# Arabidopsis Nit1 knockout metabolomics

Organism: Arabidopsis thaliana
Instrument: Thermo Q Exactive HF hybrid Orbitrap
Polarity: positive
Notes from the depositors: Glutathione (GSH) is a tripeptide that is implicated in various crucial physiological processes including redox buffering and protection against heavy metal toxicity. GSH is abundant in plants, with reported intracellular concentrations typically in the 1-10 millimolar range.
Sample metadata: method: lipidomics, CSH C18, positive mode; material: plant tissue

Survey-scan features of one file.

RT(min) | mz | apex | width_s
0.10 | 149.0235 | 2.7e6 | 4
0.14 | 141.0005 | 2.9e6 | 13
0.16 | 149.0235 | 2.4e6 | 3
0.20 | 149.0235 | 2.6e6 | 8
0.33 | 141.0006 | 2.8e6 | 22
0.38 | 160.0757 | 4.5e6 | 1
0.38 | 237.0693 | 4.4e6 | 1
0.38 | 741.2241 | 4.3e6 | 1
0.38 | 202.1260 | 3.9e6 | 1
0.38 | 149.0235 | 3.1e6 | 5
0.38 | 400.1458 | 2.8e6 | 2
0.38 | 365.1055 | 2.3e6 | 1
0.38 | 207.0590 | 1.9e6 | 1
0.38 | 236.1677 | 1.7e6 | 3
0.38 | 238.0930 | 1.5e6 | 2
0.38 | 494.1184 | 1.5e6 | 2
0.38 | 372.1142 | 9.0e5 | 2
0.38 | 132.0478 | 6.7e5 | 2
0.39 | 391.1206 | 4.7e6 | 1
0.39 | 212.0588 | 4.3e6 | 1
0.39 | 194.0848 | 3.0e6 | 1
0.39 | 625.1766 | 3.0e6 | 1
0.39 | 256.0816 | 3.0e6 | 1
0.39 | 433.1130 | 2.7e6 | 2
0.39 | 299.1161 | 2.6e6 | 1
0.39 | 257.1166 | 2.5e6 | 1
0.39 | 198.0972 | 2.1e6 | 1
0.39 | 315.1221 | 1.8e6 | 1
0.39 | 213.0906 | 1.7e6 | 1
0.39 | 137.0632 | 1.7e6 | 1
0.39 | 191.1027 | 1.6e6 | 1
0.39 | 320.1341 | 1.5e6 | 1
0.39 | 197.0629 | 1.2e6 | 1
0.39 | 617.1492 | 9.2e5 | 1
0.39 | 560.1599 | 9.0e5 | 1
0.39 | 145.0496 | 8.7e5 | 1
0.39 | 287.0552 | 8.7e5 | 2
0.39 | 124.0394 | 8.0e5 | 1
0.39 | 152.0568 | 7.4e5 | 1
0.39 | 268.1041 | 7.0e5 | 1
0.39 | 127.0391 | 6.3e5 | 1
0.39 | 349.0892 | 5.2e5 | 3
0.39 | 369.1185 | 4.5e6 | 2
0.39 | 332.1342 | 4.0e6 | 1
0.39 | 358.1129 | 3.7e6 | 1
0.39 | 203.0527 | 3.3e6 | 1
0.39 | 180.0867 | 3.3e6 | 2
0.39 | 591.1481 | 3.1e6 | 1
0.39 | 360.1655 | 2.8e6 | 3
0.39 | 808.3033 | 2.5e6 | 2
0.39 | 307.0792 | 2.1e6 | 1
0.39 | 283.1323 | 1.9e6 | 1
0.39 | 321.0954 | 1.8e6 | 1
0.39 | 535.1814 | 1.8e6 | 2
0.39 | 158.0813 | 1.8e6 | 1
0.39 | 390.1762 | 1.7e6 | 2
0.39 | 249.0373 | 1.7e6 | 1
0.39 | 649.1174 | 1.6e6 | 1
0.39 | 663.1328 | 1.3e6 | 1
0.39 | 437.0784 | 1.2e6 | 2
0.39 | 158.0925 | 1.2e6 | 1
0.39 | 373.1282 | 1.2e6 | 2
0.39 | 398.1671 | 1.2e6 | 1
0.39 | 163.0754 | 1.1e6 | 2
0.39 | 275.0763 | 1.1e6 | 1
0.39 | 236.1138 | 1.1e6 | 1
0.39 | 570.2185 | 1.1e6 | 2
0.39 | 193.0499 | 1.0e6 | 7
0.39 | 538.2290 | 1.0e6 | 2
0.39 | 540.2450 | 9.6e5 | 3
0.39 | 355.1027 | 9.4e5 | 4
0.39 | 258.0983 | 9.3e5 | 2
0.39 | 193.0861 | 9.1e5 | 3
0.39 | 282.1549 | 9.0e5 | 3
0.39 | 335.0741 | 8.3e5 | 1
0.39 | 193.1259 | 8.0e5 | 2
0.39 | 621.1581 | 7.6e5 | 1
0.39 | 532.0747 | 7.6e5 | 1
0.39 | 325.1405 | 7.3e5 | 1
0.39 | 389.1576 | 6.8e5 | 1
0.39 | 355.1178 | 6.4e5 | 1
0.39 | 256.1392 | 6.1e5 | 1
0.39 | 573.1375 | 5.8e5 | 1
0.39 | 162.0762 | 5.7e5 | 1
0.39 | 387.1288 | 5.2e5 | 3
0.39 | 134.0812 | 5.2e5 | 2
0.39 | 374.0841 | 4.8e5 | 2
0.40 | 136.0792 | 5.1e6 | 1
0.40 | 409.1107 | 5.0e6 | 1
0.40 | 277.0687 | 5.0e6 | 1
0.40 | 185.0325 | 4.9e6 | 1
0.40 | 441.1370 | 4.7e6 | 1
0.40 | 379.0429 | 3.8e6 | 2
0.40 | 617.1259 | 3.6e6 | 2
0.40 | 261.1560 | 3.4e6 | 2
0.40 | 192.1418 | 3.3e6 | 2
0.40 | 146.0925 | 2.8e6 | 2
0.40 | 303.0844 | 2.7e6 | 2
0.40 | 291.0843 | 2.1e6 | 3
0.40 | 341.8181 | 2.1e6 | 1
0.40 | 319.0793 | 1.9e6 | 1
0.40 | 393.1348 | 1.8e6 | 2
0.40 | 136.0620 | 1.8e6 | 1
0.40 | 293.1821 | 1.7e6 | 1
0.40 | 150.0066 | 1.5e6 | 3
0.40 | 362.0639 | 1.4e6 | 4
0.40 | 338.0643 | 1.4e6 | 1
0.40 | 327.0480 | 1.4e6 | 1
0.40 | 329.0635 | 1.3e6 | 1
0.40 | 365.1211 | 1.3e6 | 1
0.40 | 305.1000 | 1.1e6 | 4
0.40 | 442.7695 | 1.1e6 | 1
0.40 | 373.0796 | 1.1e6 | 3
0.40 | 178.1262 | 1.0e6 | 1
0.40 | 395.1319 | 1.0e6 | 1
0.40 | 364.0832 | 9.4e5 | 2
0.40 | 258.0741 | 9.3e5 | 3
0.40 | 365.0665 | 8.9e5 | 1
0.40 | 363.0685 | 8.7e5 | 1
0.40 | 241.1549 | 8.7e5 | 2
0.40 | 559.1585 | 8.4e5 | 2
0.40 | 561.1747 | 8.4e5 | 2
0.40 | 339.0846 | 8.1e5 | 1
0.40 | 275.0531 | 7.6e5 | 1
0.40 | 150.1126 | 7.5e5 | 1
0.40 | 765.1794 | 7.4e5 | 2
0.40 | 146.0602 | 7.4e5 | 1
0.40 | 343.1181 | 6.6e5 | 2
0.40 | 487.1930 | 6.1e5 | 1
0.40 | 141.0660 | 5.8e5 | 2
0.40 | 289.0687 | 5.7e5 | 2
0.40 | 508.1218 | 5.1e5 | 2
0.41 | 240.8664 | 3.9e6 | 1
0.41 | 254.1614 | 2.1e6 | 3
0.41 | 372.9274 | 1.7e6 | 2
0.41 | 141.9130 | 1.7e6 | 2
0.41 | 256.0019 | 1.2e6 | 1
0.41 | 273.9737 | 1.1e6 | 1
0.41 | 416.9986 | 1.1e6 | 1
0.41 | 296.0663 | 1.0e6 | 2
0.41 | 266.0542 | 7.3e5 | 1
0.41 | 317.1152 | 4.9e6 | 2
0.41 | 223.8763 | 4.8e6 | 1
0.41 | 173.1399 | 3.2e6 | 2
0.41 | 307.8377 | 3.2e6 | 1
0.41 | 145.1449 | 3.1e6 | 2
0.41 | 132.1264 | 2.5e6 | 2
0.41 | 122.9246 | 2.0e6 | 1
0.41 | 222.9884 | 1.7e6 | 1
0.41 | 391.7990 | 1.7e6 | 1
0.41 | 324.8278 | 1.4e6 | 1
0.41 | 538.1328 | 1.4e6 | 3
0.41 | 156.0422 | 1.1e6 | 2
0.41 | 393.0585 | 9.6e5 | 3
0.41 | 307.1769 | 7.7e5 | 2
0.41 | 160.1081 | 7.2e5 | 2
0.41 | 208.9727 | 6.4e5 | 1
0.41 | 230.0978 | 5.9e5 | 2
0.42 | 130.1592 | 3.3e6 | 26
0.42 | 188.1759 | 2.3e6 | 2
0.42 | 179.1180 | 1.7e6 | 2
0.42 | 132.1020 | 1.4e6 | 3
0.42 | 202.0301 | 1.1e6 | 2
0.42 | 236.9051 | 1.0e6 | 2
0.42 | 150.0776 | 9.5e5 | 3
0.42 | 233.0788 | 8.9e5 | 2
0.42 | 189.1599 | 7.9e5 | 2
0.42 | 192.0768 | 7.6e5 | 2
0.42 | 133.0609 | 6.0e5 | 3
0.42 | 213.0751 | 5.9e5 | 2
0.42 | 248.2082 | 5.9e5 | 2
0.42 | 249.0457 | 5.2e5 | 2
0.43 | 175.1191 | 4.7e6 | 4
0.43 | 335.1105 | 2.1e6 | 4
0.43 | 151.0354 | 2.0e6 | 3
0.43 | 166.0864 | 2.0e6 | 4
0.43 | 220.1181 | 1.7e6 | 5
0.43 | 170.0038 | 1.6e6 | 2
0.43 | 189.0525 | 1.4e6 | 2
0.43 | 198.0351 | 9.0e5 | 1
0.43 | 233.1321 | 7.8e5 | 2
0.43 | 170.0663 | 7.5e5 | 3
0.43 | 147.0475 | 7.3e5 | 4
0.43 | 164.0741 | 4.9e5 | 2
0.43 | 129.0370 | 1.9e6 | 3
0.43 | 299.0531 | 1.9e6 | 4
0.43 | 229.0376 | 9.7e5 | 2
0.43 | 195.1228 | 7.4e5 | 2
0.43 | 161.1075 | 6.6e5 | 3
0.43 | 263.0166 | 6.3e5 | 2
0.43 | 245.0061 | 5.8e5 | 2
0.43 | 205.0975 | 5.4e5 | 4
0.44 | 277.0324 | 2.2e6 | 2
0.44 | 191.1214 | 1.1e6 | 2
0.45 | 160.0792 | 4.0e6 | 3
0.45 | 392.0745 | 2.2e6 | 2
0.45 | 323.0531 | 1.9e6 | 4
0.45 | 173.0576 | 1.7e6 | 2
0.45 | 387.1419 | 9.6e5 | 3
0.45 | 316.2122 | 9.4e5 | 2
0.45 | 200.0739 | 8.4e5 | 2
0.45 | 374.1210 | 7.1e5 | 2
0.45 | 162.0551 | 6.9e5 | 5
0.45 | 575.1765 | 4.4e6 | 2
0.45 | 404.2282 | 4.0e6 | 2
0.45 | 559.2884 | 3.9e6 | 2
0.45 | 829.2327 | 3.8e6 | 2
0.45 | 319.1155 | 3.8e6 | 2
0.45 | 191.1432 | 3.2e6 | 2
0.45 | 808.3036 | 2.4e6 | 2
0.45 | 259.0482 | 2.4e6 | 2
0.45 | 209.1538 | 2.3e6 | 2
0.45 | 221.0923 | 2.3e6 | 2
0.45 | 404.1918 | 1.9e6 | 2
0.45 | 231.0997 | 1.8e6 | 2
0.45 | 133.1013 | 1.8e6 | 2
0.45 | 387.2017 | 1.7e6 | 2
0.45 | 406.2078 | 1.7e6 | 2
0.45 | 371.2066 | 1.7e6 | 2
0.45 | 561.3059 | 1.7e6 | 2
0.45 | 344.0535 | 1.4e6 | 2
0.45 | 144.1748 | 1.3e6 | 2
0.45 | 535.1815 | 1.3e6 | 2
0.45 | 302.1236 | 1.2e6 | 2
0.45 | 427.1370 | 1.2e6 | 2
0.45 | 210.0893 | 1.1e6 | 2
0.45 | 174.0949 | 1.1e6 | 2
0.45 | 551.1164 | 1.1e6 | 2
0.45 | 610.2138 | 1.0e6 | 2
0.45 | 439.1368 | 1.0e6 | 2
0.45 | 427.1733 | 9.0e5 | 3
0.45 | 241.0839 | 8.7e5 | 2
0.45 | 380.1919 | 8.4e5 | 2
0.45 | 157.0836 | 8.2e5 | 2
0.45 | 371.1467 | 8.1e5 | 2
0.45 | 437.1215 | 7.2e5 | 2
0.45 | 423.1420 | 7.2e5 | 2
0.45 | 239.0683 | 7.0e5 | 2
0.45 | 257.1023 | 6.9e5 | 2
0.45 | 298.0972 | 6.7e5 | 2
0.45 | 363.1417 | 6.5e5 | 2
0.45 | 365.1710 | 6.2e5 | 2
0.45 | 349.1261 | 6.1e5 | 2
0.45 | 210.0621 | 6.0e5 | 2
0.45 | 281.1598 | 5.8e5 | 2
0.45 | 177.1024 | 5.7e5 | 2
0.45 | 176.0707 | 5.6e5 | 2
0.45 | 147.0442 | 5.5e5 | 2
0.45 | 321.1452 | 5.5e5 | 2
0.45 | 418.2078 | 5.5e5 | 2
0.45 | 369.1911 | 5.4e5 | 2
0.45 | 323.0898 | 5.1e5 | 2
0.45 | 376.0797 | 5.1e5 | 2
0.45 | 169.1337 | 4.9e5 | 2
0.45 | 180.0690 | 4.9e5 | 2
0.45 | 302.1602 | 4.9e5 | 2
0.46 | 188.1105 | 5.2e6 | 2
0.46 | 172.1333 | 4.5e6 | 2
0.46 | 464.2131 | 4.4e6 | 2
0.46 | 229.1549 | 4.1e6 | 2
0.46 | 193.1437 | 4.0e6 | 2
0.46 | 192.0656 | 3.2e6 | 2
0.46 | 133.0761 | 2.9e6 | 2
0.46 | 409.1837 | 1.9e6 | 2
0.46 | 225.1486 | 1.7e6 | 2
0.46 | 239.0916 | 1.7e6 | 2
0.46 | 432.2597 | 1.7e6 | 2
0.46 | 235.1807 | 1.6e6 | 2
0.46 | 335.1605 | 1.6e6 | 2
0.46 | 416.2645 | 1.2e6 | 2
0.46 | 298.1863 | 1.2e6 | 2
0.46 | 170.1177 | 1.2e6 | 2
0.46 | 137.0963 | 1.1e6 | 2
0.46 | 183.1018 | 1.1e6 | 3
0.46 | 503.3216 | 1.1e6 | 2
0.46 | 191.0817 | 9.9e5 | 2
0.46 | 189.1275 | 9.2e5 | 2
0.46 | 285.1101 | 8.3e5 | 2
0.46 | 210.1703 | 8.3e5 | 2
0.46 | 152.1282 | 8.0e5 | 2
0.46 | 401.1215 | 7.5e5 | 2
0.46 | 218.1211 | 7.5e5 | 2
0.46 | 301.1054 | 7.2e5 | 2
0.46 | 214.1006 | 6.8e5 | 10
0.46 | 398.1671 | 6.6e5 | 2
0.46 | 165.0912 | 6.6e5 | 3
0.46 | 305.1500 | 6.6e5 | 2
0.46 | 135.1017 | 6.6e5 | 2
0.46 | 323.2583 | 6.3e5 | 2
0.46 | 182.0813 | 6.2e5 | 2
0.46 | 166.0159 | 6.1e5 | 2
0.46 | 135.1170 | 5.7e5 | 2
0.46 | 813.2584 | 5.6e5 | 2
0.46 | 238.2016 | 5.4e5 | 2
0.46 | 169.0862 | 5.4e5 | 2
0.46 | 191.1103 | 5.3e5 | 2
0.46 | 180.1020 | 5.0e5 | 2
0.46 | 326.2177 | 5.0e5 | 2
0.46 | 217.1913 | 4.9e5 | 2
0.46 | 345.1315 | 4.8e5 | 2
0.47 | 336.1081 | 5.0e6 | 2
0.47 | 215.9916 | 4.0e6 | 2
0.47 | 353.1349 | 1.4e6 | 2
0.47 | 240.0820 | 8.8e5 | 2
0.47 | 229.1442 | 8.7e5 | 2
0.47 | 167.1068 | 8.0e5 | 4
0.47 | 543.3149 | 7.7e5 | 2
0.47 | 201.0662 | 6.1e5 | 2
0.47 | 270.2179 | 5.8e5 | 2
0.47 | 179.0349 | 3.8e6 | 2
0.47 | 381.1660 | 3.0e6 | 2
0.47 | 279.0633 | 2.9e6 | 2
0.47 | 286.1653 | 2.7e6 | 2
0.47 | 355.0640 | 1.5e6 | 2
0.47 | 216.1596 | 1.4e6 | 2
0.47 | 198.1491 | 1.2e6 | 2
0.47 | 244.1547 | 1.0e6 | 2
0.47 | 247.1842 | 9.4e5 | 2
0.47 | 147.0919 | 9.2e5 | 2
0.47 | 143.1181 | 7.8e5 | 2
0.47 | 282.1470 | 7.8e5 | 2
0.47 | 182.0273 | 7.8e5 | 2
0.47 | 144.0480 | 7.5e5 | 2
0.47 | 200.0178 | 6.8e5 | 2
0.47 | 200.1283 | 6.4e5 | 2
0.48 | 149.1175 | 2.6e6 | 2
0.48 | 212.0921 | 1.6e6 | 2
0.48 | 214.1440 | 6.3e5 | 2
0.48 | 212.1649 | 5.0e6 | 2
0.48 | 230.1754 | 4.2e6 | 2
0.48 | 242.1754 | 3.7e6 | 2
0.48 | 217.1073 | 3.3e6 | 2
0.48 | 237.1094 | 2.8e6 | 2
0.48 | 159.0654 | 2.4e6 | 2
0.48 | 239.1282 | 2.0e6 | 2
0.48 | 128.0531 | 2.0e6 | 2
0.48 | 251.1857 | 1.9e6 | 2
0.48 | 275.2335 | 1.7e6 | 2
0.48 | 257.0426 | 1.5e6 | 2
0.48 | 284.1861 | 1.3e6 | 2
0.48 | 179.1068 | 1.0e6 | 2
0.48 | 256.1548 | 1.0e6 | 2
0.48 | 268.1315 | 9.7e5 | 2
0.48 | 277.0841 | 8.8e5 | 2
0.48 | 396.2234 | 8.2e5 | 2
0.48 | 235.0735 | 6.9e5 | 2
0.48 | 447.1770 | 5.6e5 | 2
0.48 | 423.2030 | 5.0e5 | 1
0.49 | 209.2016 | 3.6e6 | 2
0.49 | 200.1648 | 3.2e6 | 2
0.49 | 234.1339 | 1.0e6 | 3
0.49 | 144.9824 | 5.4e5 | 10
0.49 | 157.1338 | 5.0e5 | 2
0.50 | 261.2540 | 2.2e6 | 2
0.50 | 254.1521 | 1.4e6 | 2
0.50 | 168.1022 | 1.2e6 | 2
0.50 | 181.1225 | 1.2e6 | 3
0.50 | 238.1782 | 8.2e5 | 2
0.50 | 181.1590 | 6.3e5 | 2
0.50 | 274.2016 | 6.1e5 | 4
0.50 | 149.0600 | 4.9e5 | 2
0.51 | 282.1470 | 3.9e6 | 2
0.51 | 207.1594 | 3.2e6 | 2
0.51 | 183.0784 | 1.1e6 | 2
0.51 | 224.1859 | 7.4e5 | 2
0.51 | 211.1333 | 6.8e5 | 5
0.51 | 309.2276 | 6.6e5 | 2
0.51 | 200.2011 | 6.4e5 | 2
0.51 | 163.1330 | 4.4e6 | 3
0.51 | 266.1730 | 2.5e6 | 2
0.51 | 154.1228 | 9.8e5 | 1
0.51 | 180.1749 | 6.8e5 | 2
0.52 | 214.1798 | 2.5e6 | 3
0.52 | 227.1280 | 1.7e6 | 2
0.52 | 246.1703 | 8.8e5 | 2
0.52 | 237.1487 | 8.0e5 | 3
0.52 | 282.2045 | 6.1e5 | 2
0.52 | 259.2383 | 5.6e5 | 3
0.52 | 195.1019 | 5.5e5 | 2
0.53 | 275.2697 | 1.2e6 | 2
0.53 | 214.1021 | 9.1e5 | 69
0.53 | 264.2327 | 8.4e5 | 2
0.53 | 243.2071 | 7.3e5 | 2
0.53 | 212.2015 | 4.9e5 | 1
0.53 | 277.1286 | 6.1e5 | 2
0.54 | 225.1965 | 4.0e6 | 2
0.54 | 265.1407 | 1.9e6 | 2
0.54 | 270.2544 | 9.5e5 | 2
0.54 | 307.1879 | 4.9e5 | 2
0.55 | 665.4062 | 1.7e6 | 3
0.55 | 256.1700 | 9.6e5 | 2
0.55 | 258.2068 | 8.0e5 | 2
0.56 | 292.2638 | 4.5e6 | 2
0.56 | 250.1781 | 4.6e6 | 3
0.56 | 266.1521 | 3.9e6 | 3
0.56 | 211.1697 | 1.5e6 | 3
0.56 | 193.1590 | 1.4e6 | 3
0.56 | 219.1745 | 9.6e5 | 3
0.56 | 175.1484 | 8.3e5 | 3
0.56 | 215.0525 | 5.7e5 | 2
